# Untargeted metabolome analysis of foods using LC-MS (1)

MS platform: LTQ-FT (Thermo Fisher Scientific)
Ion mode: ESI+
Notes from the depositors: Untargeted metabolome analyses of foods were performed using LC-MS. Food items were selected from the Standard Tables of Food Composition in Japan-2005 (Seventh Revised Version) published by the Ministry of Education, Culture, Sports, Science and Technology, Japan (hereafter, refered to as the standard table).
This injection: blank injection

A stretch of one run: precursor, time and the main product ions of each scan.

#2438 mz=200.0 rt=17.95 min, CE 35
| Product m/z | height |
| ---: | ---: |
| 84.0 | 2 |
| 158.9 | 100 |
| 182.0 | 2 |

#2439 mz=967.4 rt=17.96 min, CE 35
| Product m/z | height |
| ---: | ---: |
| 365.0 | 33 |
| 782.1 | 100 |
| 799.0 | 55 |
| 939.9 | 78 |

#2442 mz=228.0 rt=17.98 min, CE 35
| Product m/z | height |
| ---: | ---: |
| 186.9 | 100 |

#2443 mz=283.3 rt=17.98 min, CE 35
| Product m/z | height |
| ---: | ---: |
| 94.8 | 3 |
| 107.3 | 3 |
| 112.6 | 3 |
| 121.1 | 4 |
| 135.1 | 10 |
| 138.7 | 2 |
| 149.1 | 3 |
| 151.0 | 5 |
| 157.2 | 3 |
| 163.1 | 3 |
| 165.2 | 3 |
| 169.1 | 4 |
| 177.3 | 6 |
| 199.2 | 5 |
| 236.9 | 4 |
| 241.4 | 16 |
| 242.0 | 33 |
| 247.3 | 21 |
| 255.1 | 3 |
| 259.6 | 6 |
| 265.2 | 100 |
| 267.1 | 4 |

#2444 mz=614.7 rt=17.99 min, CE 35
| Product m/z | height |
| ---: | ---: |
| 338.7 | 34 |
| 544.8 | 59 |
| 567.9 | 54 |
| 568.6 | 13 |
| 579.1 | 32 |
| 588.8 | 18 |
| 596.9 | 100 |
| 598.0 | 29 |

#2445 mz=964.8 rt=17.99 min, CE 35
| Product m/z | height |
| ---: | ---: |
| 874.3 | 100 |

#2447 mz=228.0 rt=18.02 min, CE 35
| Product m/z | height |
| ---: | ---: |
| 187.0 | 100 |

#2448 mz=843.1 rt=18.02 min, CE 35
| Product m/z | height |
| ---: | ---: |
| 370.0 | 80 |
| 453.7 | 39 |
| 517.8 | 100 |
| 779.0 | 15 |
| 797.5 | 21 |
| 818.8 | 72 |

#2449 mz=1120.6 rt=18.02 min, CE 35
| Product m/z | height |
| ---: | ---: |
| 301.1 | 76 |
| 694.7 | 31 |
| 745.8 | 50 |
| 883.0 | 28 |
| 885.8 | 92 |
| 962.2 | 100 |
| 990.3 | 91 |
| 1067.7 | 41 |

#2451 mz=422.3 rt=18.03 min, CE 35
| Product m/z | height |
| ---: | ---: |
| 278.7 | 20 |
| 351.2 | 11 |
| 381.3 | 14 |
| 391.0 | 100 |
| 398.6 | 17 |
| 405.2 | 19 |

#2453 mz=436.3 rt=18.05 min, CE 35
| Product m/z | height |
| ---: | ---: |
| 260.8 | 4 |
| 271.0 | 2 |
| 378.2 | 3 |
| 390.6 | 39 |
| 391.2 | 100 |
| 395.0 | 3 |
| 399.9 | 3 |
| 417.4 | 2 |
| 419.2 | 7 |
| 419.9 | 4 |

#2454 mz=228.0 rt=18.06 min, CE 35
| Product m/z | height |
| ---: | ---: |
| 186.9 | 100 |
